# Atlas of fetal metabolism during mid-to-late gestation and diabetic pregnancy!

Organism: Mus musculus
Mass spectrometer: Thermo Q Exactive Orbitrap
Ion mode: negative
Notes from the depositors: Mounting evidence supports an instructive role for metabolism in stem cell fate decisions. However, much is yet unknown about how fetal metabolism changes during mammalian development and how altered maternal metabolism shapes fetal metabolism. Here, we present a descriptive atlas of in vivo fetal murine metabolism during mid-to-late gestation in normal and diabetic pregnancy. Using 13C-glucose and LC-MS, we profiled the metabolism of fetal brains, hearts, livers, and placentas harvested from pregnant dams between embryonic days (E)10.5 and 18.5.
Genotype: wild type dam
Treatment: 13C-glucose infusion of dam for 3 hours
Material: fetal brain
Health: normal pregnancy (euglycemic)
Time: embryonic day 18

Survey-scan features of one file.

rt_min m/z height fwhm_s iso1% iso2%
6.92 286.9755 8.1e4 33 - -
6.92 309.0915 7.9e4 18 - -
6.92 357.0646 7.5e4 50 - -
6.92 396.0150 7.5e4 27 - -
6.92 302.0705 5.8e4 12 - -
6.92 366.1179 5.1e4 15 - -
6.92 221.0646 4.9e4 18 - -
6.92 395.0600 4.6e4 15 - -
6.92 413.1073 4.4e4 12 - -
6.92 143.0328 4.2e4 25 - -
6.92 195.0612 4.0e4 12 - -
6.92 398.0956 3.6e4 12 - -
6.92 284.0453 2.4e4 18 - -
6.97 306.0839 1.8e5 15 - -
6.97 314.0163 1.7e5 21 - -
6.97 149.0433 1.6e5 28 - -
6.97 521.0290 1.4e5 21 - -
6.97 334.0784 1.4e5 15 - -
6.97 195.0804 7.7e4 25 - -
6.97 231.0965 7.2e4 28 - -
6.97 369.0641 6.9e4 22 - -
6.97 184.9504 3.6e4 50 - -
7.02 320.0629 1.7e5 18 - -
7.07 999.1023 1.9e5 15 - -
7.07 334.0421 1.3e5 24 - -
7.07 811.5805 5.7e4 12 - -
7.07 333.0581 3.8e4 12 - -
7.12 756.1485 1.5e5 9 - -
7.12 254.0319 1.3e5 24 - -
7.12 167.9950 1.2e5 27 - -
7.12 304.0682 1.1e5 21 - -
7.12 81.9508 8.2e4 12 - -
7.12 881.1577 8.1e4 15 - -
7.12 272.9976 7.1e4 24 - -
7.12 197.9733 5.4e4 15 - -
7.17 226.0463 1.3e5 21 - -
7.17 376.0291 1.1e5 12 - -
7.17 207.9876 9.7e4 24 - -
7.17 93.9707 9.4e4 18 - -
7.17 78.9566 8.4e4 24 - -
7.17 294.0263 8.2e4 30 - -
7.17 152.9935 6.2e4 21 - -
7.22 112.9858 1.6e5 59 - -
7.22 133.0500 1.4e5 246 - -
7.22 253.0114 1.1e5 18 - -
7.22 149.9845 1.1e5 18 - -
7.22 278.9961 1.1e5 39 - -
7.22 128.0054 1.0e5 24 - -
7.22 168.0409 1.0e5 33 - -
7.22 299.0987 9.1e4 27 - -
7.27 174.9592 1.8e5 18 - -
7.27 550.0629 1.7e5 18 - -
7.27 886.1970 1.6e5 15 - -
7.27 88.0286 1.5e5 18 - -
7.27 596.0803 1.2e5 21 - -
7.27 331.5523 1.2e5 21 - -
7.27 131.0327 1.0e5 46 - -
7.27 341.0695 9.7e4 27 - -
7.27 300.0190 9.5e4 15 - -
7.27 413.1527 8.7e4 39 - -
7.27 912.1241 8.4e4 12 - -
7.27 88.0165 7.0e4 24 - -
7.32 402.1607 1.9e5 18 - -
7.32 88.0354 1.8e5 15 - -
7.32 432.1238 1.4e5 18 - -
7.32 292.0561 1.1e5 24 - -
7.32 321.1024 1.0e5 24 - -
7.32 278.0315 9.2e4 36 - -
7.32 681.1317 7.6e4 18 - -
7.32 89.0355 7.6e4 15 - -
7.32 175.2065 5.7e4 30 - -
7.37 175.0535 1.9e5 21 - -
7.37 71.0119 1.7e5 45 - -
7.37 392.1978 1.4e5 15 - -
7.37 322.0864 1.1e5 15 - -
7.37 91.2422 1.1e5 18 - -
7.37 892.2524 9.8e4 12 - -
7.37 300.0545 9.6e4 21 - -
7.37 351.1241 9.4e4 21 - -
7.37 73.5670 8.3e4 18 - -
7.37 283.1114 8.0e4 18 - -
7.37 477.1213 6.7e4 15 - -
7.37 182.9372 6.6e4 18 - -
7.37 116.0331 5.7e4 45 - -
7.37 119.9739 4.0e4 15 - -
7.42 113.0222 1.8e5 24 - -
7.42 337.0864 1.4e5 27 - -
7.42 407.1972 1.4e5 12 - -
7.42 304.0762 1.2e5 18 - -
7.42 201.0187 1.2e5 24 - -
7.42 382.0595 1.1e5 27 - -
7.42 88.0435 9.8e4 15 - -
7.42 341.1473 9.3e4 24 - -
7.42 125.0157 8.8e4 12 - -
7.42 349.0630 8.7e4 18 - -
7.42 298.1107 7.5e4 15 - -
7.42 113.0529 7.0e4 42 - -
7.42 310.1229 7.0e4 12 - -
7.42 311.0597 6.2e4 30 - -
7.47 174.9626 1.7e5 24 - -
7.47 238.0182 1.7e5 30 - -
7.47 167.0413 1.6e5 24 - -
7.47 121.0387 1.4e5 24 - -
7.47 125.0334 1.2e5 27 - -
7.47 182.9873 1.2e5 36 - -
7.47 145.1060 1.1e5 18 - -
7.47 319.0757 1.1e5 24 - -
7.47 808.1644 9.5e4 15 - -
7.47 83.0119 8.4e4 45 - -
7.47 236.0026 7.3e4 52 - -
7.47 111.0179 4.2e4 35 - -
7.52 182.9349 1.3e5 210 - -
7.52 302.0972 7.0e4 45 - -
7.52 163.0589 6.9e4 24 - -
7.52 150.0765 6.0e4 24 - -
7.52 187.1063 5.2e4 12 - -
7.57 471.1007 1.6e5 21 - -
7.57 188.1015 1.6e5 21 - -
7.57 365.1323 1.4e5 24 - -
7.57 378.0694 1.4e5 21 - -
7.57 265.0180 5.6e4 20 - -
7.57 321.1279 5.0e4 21 - -
7.62 218.0648 1.9e5 21 - -
7.62 382.5474 1.7e5 15 - -
7.62 766.1016 1.1e5 17 - -
7.62 253.0000 1.0e5 36 - -
7.62 453.0698 6.0e4 12 - -
7.62 219.0680 5.7e4 18 - -
7.62 196.0265 4.7e4 12 - -
7.62 483.1417 3.4e4 12 - -
7.62 74.0226 3.2e4 15 - -
7.67 375.0344 1.8e5 42 - -
7.67 339.0606 1.2e5 15 - -
7.67 393.0450 1.2e5 20 - -
7.67 306.0140 1.1e5 23 - -
7.67 481.0964 1.1e5 15 - -
7.67 254.6958 7.2e4 15 - -
7.67 135.5386 6.7e4 15 - -
7.67 153.5304 4.7e4 23 - -
7.67 289.0679 4.0e4 23 - -
7.72 307.1121 1.9e5 21 - -
7.72 613.1550 1.9e5 15 62 -
7.72 313.1260 1.9e5 18 - -
7.72 264.1068 1.7e5 20 - -
7.72 324.0819 1.6e5 15 32 -
7.72 353.0698 1.5e5 20 - -
7.72 328.1253 1.5e5 21 - -
7.72 272.0866 1.5e5 23 - -
7.72 165.0564 1.4e5 15 - -
7.72 444.1681 1.3e5 21 - -
7.72 328.0558 1.3e5 20 - -
7.72 146.0213 1.2e5 30 - -
7.72 358.0881 7.3e4 15 - -
7.72 174.9922 6.1e4 12 - -
7.72 76.5186 6.1e4 23 - -
7.72 193.0212 5.1e4 18 - -
7.72 143.0439 4.6e4 21 - -
7.72 295.0913 4.5e4 17 - -
7.72 263.0073 3.9e4 12 - -
7.72 505.1397 3.4e4 11 - -
7.72 384.0466 2.8e4 12 - -
7.77 340.0761 1.6e5 18 - -
7.77 306.0882 1.6e5 20 - -
7.77 292.0778 1.3e5 23 - -
7.77 306.0191 1.2e5 17 - -
7.77 320.0594 1.1e5 17 - -
7.77 214.0799 9.2e4 20 - -
7.77 129.5386 6.9e4 29 - -
7.77 276.1081 6.4e4 18 - -
7.77 306.0975 6.4e4 15 - -
7.77 341.0797 6.4e4 11 - -
7.77 225.0971 5.9e4 12 - -
7.77 161.0641 4.8e4 36 - -
7.77 236.0285 4.7e4 21 - -
7.77 454.1228 3.9e4 11 - -
7.77 144.0644 3.5e4 11 - -
7.81 361.0987 1.4e5 18 - -
7.81 96.9561 1.3e5 14 - -
7.81 99.0431 1.2e5 21 - -
7.81 146.0320 1.1e5 14 - -
7.81 204.0493 8.5e4 15 - -
7.81 704.1924 6.4e4 15 - -
7.81 429.1002 5.7e4 15 - -
7.81 292.0652 5.1e4 11 - -
7.81 102.0650 4.8e4 24 - -
7.81 317.0850 4.7e4 21 - -
7.81 84.0436 4.7e4 23 - -
7.81 263.0773 4.4e4 11 - -
7.81 170.0439 4.2e4 11 - -
7.81 117.0535 2.9e4 11 - -
7.86 244.0143 1.8e5 27 - -
7.86 105.0640 1.3e5 24 - -
7.86 96.9702 8.6e4 21 - -
7.86 476.1608 8.5e4 18 - -
7.86 544.1628 8.1e4 12 - -
7.86 293.0969 8.1e4 12 - -
7.86 170.0321 7.6e4 27 - -
7.86 295.1031 6.9e4 12 - -
7.86 478.1672 6.9e4 15 - -
7.86 315.0782 6.1e4 24 - -
